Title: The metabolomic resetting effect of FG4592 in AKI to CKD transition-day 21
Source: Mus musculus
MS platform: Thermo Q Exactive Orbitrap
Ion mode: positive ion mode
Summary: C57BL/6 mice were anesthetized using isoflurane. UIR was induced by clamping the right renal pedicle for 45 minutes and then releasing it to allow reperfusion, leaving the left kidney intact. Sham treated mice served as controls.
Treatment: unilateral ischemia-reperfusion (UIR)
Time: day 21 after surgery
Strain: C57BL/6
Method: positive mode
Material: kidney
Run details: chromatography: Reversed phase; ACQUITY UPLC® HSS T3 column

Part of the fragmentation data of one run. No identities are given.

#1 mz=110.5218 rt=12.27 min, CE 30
strong (>30%): 87.0044 96.0096 97.0098
medium (5-30%): 55.0550 69.0705 88.0046 106.0148
weak (<5%): 68.0501

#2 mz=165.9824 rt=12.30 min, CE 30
strong (>30%): 120.0808
medium (5-30%): 142.9667
weak (<5%): 131.0489

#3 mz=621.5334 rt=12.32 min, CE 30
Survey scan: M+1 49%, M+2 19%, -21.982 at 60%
strong (>30%): 621.5348
weak (<5%): 69.0562 69.0605 184.0728

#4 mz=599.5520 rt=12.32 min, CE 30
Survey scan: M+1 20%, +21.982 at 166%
strong (>30%): 282.2595
medium (5-30%): 281.2629 283.2633 300.2890 326.2857
weak (<5%): 67.0548 81.0704 95.0859 325.2886 599.5554

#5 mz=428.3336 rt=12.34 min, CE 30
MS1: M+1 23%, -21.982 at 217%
strong (>30%): 428.3340
weak (<5%): 428.2130 428.4564

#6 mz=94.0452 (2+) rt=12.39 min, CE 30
strong (>30%): 71.0296 80.0348 82.5375
medium (5-30%): 53.0393 54.0346 59.5217 67.0547 68.5270 71.5302 91.0546

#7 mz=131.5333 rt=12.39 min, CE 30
strong (>30%): 86.0968 88.0046 97.0098
medium (5-30%): 87.0044 89.0022 96.0096 98.0074 106.0150 111.0203 115.9642

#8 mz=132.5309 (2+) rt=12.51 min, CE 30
strong (>30%): 86.0968 88.0045 89.0022 97.0097 98.0074 99.5124 100.5101
medium (5-30%): 106.0149 108.5176 109.5153

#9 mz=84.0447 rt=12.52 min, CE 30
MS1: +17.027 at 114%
strong (>30%): 84.0448
medium (5-30%): 56.0502
weak (<5%): 55.0549

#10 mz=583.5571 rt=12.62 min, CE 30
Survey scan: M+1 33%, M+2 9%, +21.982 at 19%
strong (>30%): 296.2753
medium (5-30%): 155.0101 270.2787 295.2787 297.2785
weak (<5%): 341.3043 583.5580

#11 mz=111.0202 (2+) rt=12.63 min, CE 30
strong (>30%): 87.0044 88.0045 96.0096 97.0097
medium (5-30%): 69.0704 88.5033 98.0075 113.9638 115.9642 131.9741

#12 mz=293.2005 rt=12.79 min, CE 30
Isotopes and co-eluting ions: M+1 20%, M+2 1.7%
strong (>30%): 293.2008
weak (<5%): 221.1066

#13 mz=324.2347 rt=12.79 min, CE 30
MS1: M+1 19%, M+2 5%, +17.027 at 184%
strong (>30%): 135.0803
weak (<5%): 136.0836 324.2350

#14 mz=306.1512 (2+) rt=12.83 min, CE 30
strong (>30%): 92.6741
medium (5-30%): 67.0549 82.8298 83.5020 95.0861 109.1017 218.0657 239.1521 357.8237 430.5518

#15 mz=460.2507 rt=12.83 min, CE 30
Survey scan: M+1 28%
strong (>30%): 283.1689 339.2313
medium (5-30%): 284.1724
weak (<5%): 340.2344

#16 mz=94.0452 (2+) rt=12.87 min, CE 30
strong (>30%): 54.0346 71.0296 80.0349 82.5374 91.0546
medium (5-30%): 53.0393 53.9982 67.0548 71.5301 80.5354

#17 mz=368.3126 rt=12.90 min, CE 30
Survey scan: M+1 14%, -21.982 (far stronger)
strong (>30%): 368.3130
weak (<5%): 368.2162 368.4092

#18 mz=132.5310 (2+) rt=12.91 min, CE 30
strong (>30%): 86.0968 88.0046 89.0023 97.0098 98.0075 99.5125 100.5102 108.5177
medium (5-30%): 106.0150 109.5153

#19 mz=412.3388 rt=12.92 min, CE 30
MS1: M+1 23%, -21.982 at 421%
strong (>30%): 412.3393
weak (<5%): 412.2252 412.2484 412.4307 412.4530

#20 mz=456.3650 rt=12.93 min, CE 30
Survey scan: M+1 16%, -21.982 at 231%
strong (>30%): 456.3654
weak (<5%): 50.7052 50.7079 184.0730

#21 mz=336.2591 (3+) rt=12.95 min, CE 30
strong (>30%): 81.0703 102.0915 123.1168 193.1383 202.1072 283.2626 302.1955 340.3202
medium (5-30%): 341.3242 345.2377

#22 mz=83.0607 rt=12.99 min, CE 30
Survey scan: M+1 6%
strong (>30%): 56.0502
medium (5-30%): 55.0551 59.0498 74.0971 83.0608

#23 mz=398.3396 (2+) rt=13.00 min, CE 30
strong (>30%): 184.0733 264.2686
medium (5-30%): 57.0706 69.0705 71.0860 86.0968 95.0857 97.1016 109.1013 353.2480

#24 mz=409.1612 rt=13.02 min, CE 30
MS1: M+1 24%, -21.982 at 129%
strong (>30%): 409.1615
weak (<5%): 109.1014 184.0734 210.1849 289.1044

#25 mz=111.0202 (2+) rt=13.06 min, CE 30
strong (>30%): 87.0044 88.0046 88.5034 97.0098
medium (5-30%): 69.0705 96.0096 98.0074 113.9638 115.9642 131.9743

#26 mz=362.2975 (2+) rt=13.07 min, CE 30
strong (>30%): 57.0706 85.0652 123.1168 184.1329 202.1073 283.2629 312.2528 312.7543 340.3203
medium (5-30%): 302.1959

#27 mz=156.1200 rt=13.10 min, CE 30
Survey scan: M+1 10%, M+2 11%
strong (>30%): 105.0732 133.1042
medium (5-30%): 74.9380 77.0422 115.9642 116.0706 123.0836 128.0889 133.9745
weak (<5%): 93.0370

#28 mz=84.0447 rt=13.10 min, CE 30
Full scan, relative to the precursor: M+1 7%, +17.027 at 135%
strong (>30%): 84.0448
medium (5-30%): 56.0502

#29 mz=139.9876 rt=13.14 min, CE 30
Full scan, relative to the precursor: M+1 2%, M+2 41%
strong (>30%): 100.0760 116.9720
medium (5-30%): 98.9845 139.9877
weak (<5%): 57.9355

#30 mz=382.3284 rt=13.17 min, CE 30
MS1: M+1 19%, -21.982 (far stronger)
strong (>30%): 382.3286
weak (<5%): 81.0704 95.0858 102.0913 109.1012 184.0733 283.1449 308.8994 336.8954

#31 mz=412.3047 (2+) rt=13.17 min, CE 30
strong (>30%): 123.1167 202.1071 283.2633 312.2530 312.7542 340.3205
medium (5-30%): 81.0705 140.1433 184.1328 341.2434

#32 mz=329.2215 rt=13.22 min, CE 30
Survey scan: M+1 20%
strong (>30%): 247.1437 329.2218
medium (5-30%): 165.0656 248.1470
weak (<5%): 83.0859 230.1172

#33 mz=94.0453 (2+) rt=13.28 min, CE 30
strong (>30%): 54.0346 71.0296 80.0348 82.5374 91.0546
medium (5-30%): 53.0393 53.9983 67.0549 71.5301 105.0449

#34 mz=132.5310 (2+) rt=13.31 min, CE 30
strong (>30%): 86.0968 88.0046 89.0023 97.0098 98.0075 99.5124 100.5101
medium (5-30%): 106.0149 108.5176 109.5153

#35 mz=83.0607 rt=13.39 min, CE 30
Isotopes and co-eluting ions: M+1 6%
strong (>30%): 56.0502 83.0608
medium (5-30%): 55.0549 59.0497
weak (<5%): 74.0604

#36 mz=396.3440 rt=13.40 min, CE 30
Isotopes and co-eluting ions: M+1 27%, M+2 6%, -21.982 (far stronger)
strong (>30%): 396.3443
weak (<5%): 396.2360 396.4514

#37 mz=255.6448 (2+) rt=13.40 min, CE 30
strong (>30%): 57.0706 71.0861 95.0858 190.0007
medium (5-30%): 81.0702 83.0859 85.1016 109.1012 191.9960 208.0113

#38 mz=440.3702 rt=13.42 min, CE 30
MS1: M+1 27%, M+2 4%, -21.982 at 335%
strong (>30%): 440.3706
weak (<5%): 440.2452 440.4981

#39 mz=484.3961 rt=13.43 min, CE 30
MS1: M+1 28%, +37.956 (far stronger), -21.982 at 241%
strong (>30%): 484.3969
weak (<5%): 53.9339 104.1071 184.0729 313.2737

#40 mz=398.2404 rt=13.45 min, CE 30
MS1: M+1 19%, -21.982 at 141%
strong (>30%): 398.2410
weak (<5%): 184.0728 264.2675

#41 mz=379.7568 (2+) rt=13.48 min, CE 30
strong (>30%): 57.0706 71.0861 81.0703 85.1016 95.0858 109.1013 241.0212 264.2681 313.2733 405.2141

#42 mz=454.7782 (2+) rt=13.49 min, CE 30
strong (>30%): 104.1071 184.0732 240.0991 313.2732 506.3590
medium (5-30%): 71.0860 86.0968 95.0858 314.0297 504.3431

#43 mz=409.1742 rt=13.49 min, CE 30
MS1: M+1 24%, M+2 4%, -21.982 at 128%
strong (>30%): 409.1746
weak (<5%): 57.0705 69.0704 71.0861 83.0859 97.1016 184.0731

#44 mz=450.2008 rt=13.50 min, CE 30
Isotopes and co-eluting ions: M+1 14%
strong (>30%): 409.1746
medium (5-30%): 74.0970 410.1779
weak (<5%): 450.2016

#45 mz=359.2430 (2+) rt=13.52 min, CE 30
strong (>30%): 199.0450 239.1127 255.1075 256.1086
medium (5-30%): 57.0706 183.0504 200.0459 223.1178 240.1141 279.1804

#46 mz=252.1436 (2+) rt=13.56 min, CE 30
strong (>30%): 57.0706 71.0861 95.0859 170.9981 201.0086
medium (5-30%): 81.0705 85.1016 109.1014 159.9822 210.0755

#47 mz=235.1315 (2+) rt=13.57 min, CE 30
strong (>30%): 57.0704 92.6755 162.9755 166.9847 170.9785 187.9999 193.1221 193.9940 194.0814 194.9798

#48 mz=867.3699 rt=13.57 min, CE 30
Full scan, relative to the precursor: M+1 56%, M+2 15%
strong (>30%): 453.1671
medium (5-30%): 184.0732 454.1702

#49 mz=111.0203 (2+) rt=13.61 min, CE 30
strong (>30%): 69.0705 88.0047 88.5035 97.0098
medium (5-30%): 87.0044 98.0074 99.5125 106.0151 108.5176 115.9641

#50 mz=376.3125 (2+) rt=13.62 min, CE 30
strong (>30%): 102.0916 123.1168 302.1959 311.2941 368.3518
medium (5-30%): 62.0607 81.0703 369.3550 376.3143 568.4568

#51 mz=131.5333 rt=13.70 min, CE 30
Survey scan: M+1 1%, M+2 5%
strong (>30%): 88.0046 97.0098
medium (5-30%): 86.0968 89.0022 98.0074 106.0149 111.0203 115.9641
weak (<5%): 78.9992 116.9719

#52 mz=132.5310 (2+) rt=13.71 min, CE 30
strong (>30%): 86.0968 88.0046 89.0022 97.0098 98.0074 99.5124 100.5101 108.5176
medium (5-30%): 106.0149 109.5153

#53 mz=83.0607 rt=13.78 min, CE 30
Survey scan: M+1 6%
strong (>30%): 56.0502 83.0607
medium (5-30%): 55.0549 59.0502 74.0968

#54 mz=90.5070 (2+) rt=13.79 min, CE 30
strong (>30%): 72.0813
weak (<5%): 55.0550 70.0657 72.0451 73.0847 92.6721

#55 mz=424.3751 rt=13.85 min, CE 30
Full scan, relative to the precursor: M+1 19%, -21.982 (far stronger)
strong (>30%): 424.3757
weak (<5%): 69.0704 81.0702 85.0290 184.0734

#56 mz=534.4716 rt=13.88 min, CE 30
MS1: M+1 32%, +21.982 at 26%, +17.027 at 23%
strong (>30%): 219.1739 256.2631
medium (5-30%): 104.1072 257.2670 384.3825 428.4099 475.2420
weak (<5%): 69.0341 87.0443 184.0731

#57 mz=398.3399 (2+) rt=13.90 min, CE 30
strong (>30%): 184.0732 264.2682
medium (5-30%): 57.0706 71.0861 86.0968 95.0858 185.0767 265.2720 298.3101
weak (<5%): 119.0856

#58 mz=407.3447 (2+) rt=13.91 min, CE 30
strong (>30%): 184.0732
medium (5-30%): 57.0706 71.0862 83.0860 86.0970 264.2680 265.2710 360.3217
weak (<5%): 85.1017 95.0860

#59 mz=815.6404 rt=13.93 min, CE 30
strong (>30%): 184.0731
medium (5-30%): 86.0968 185.0767

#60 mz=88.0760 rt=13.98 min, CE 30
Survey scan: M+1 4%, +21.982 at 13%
strong (>30%): 60.0451
medium (5-30%): 88.0761
weak (<5%): 71.0134 72.0449

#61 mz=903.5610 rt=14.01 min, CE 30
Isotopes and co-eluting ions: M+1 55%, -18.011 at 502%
strong (>30%): 184.0734
medium (5-30%): 185.0764 313.2732 503.2445 537.2483 538.2566 547.2316 565.2457 607.2536 625.2675

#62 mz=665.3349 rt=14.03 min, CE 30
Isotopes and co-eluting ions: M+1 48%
strong (>30%): 82.2412 82.3017 92.6716 92.6771 93.7833 108.0785 139.1174 156.3493 246.4651
medium (5-30%): 50.8434

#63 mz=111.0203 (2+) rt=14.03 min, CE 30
strong (>30%): 51.6441 55.4020 61.7081 78.5910 85.0082 85.7635 135.7377 137.8980

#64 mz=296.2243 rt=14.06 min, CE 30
strong (>30%): 54.0656 63.0510 111.9329 212.0716 236.9467

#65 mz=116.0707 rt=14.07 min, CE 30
strong (>30%): 78.6557 87.4069 87.7534 95.3365 103.4119
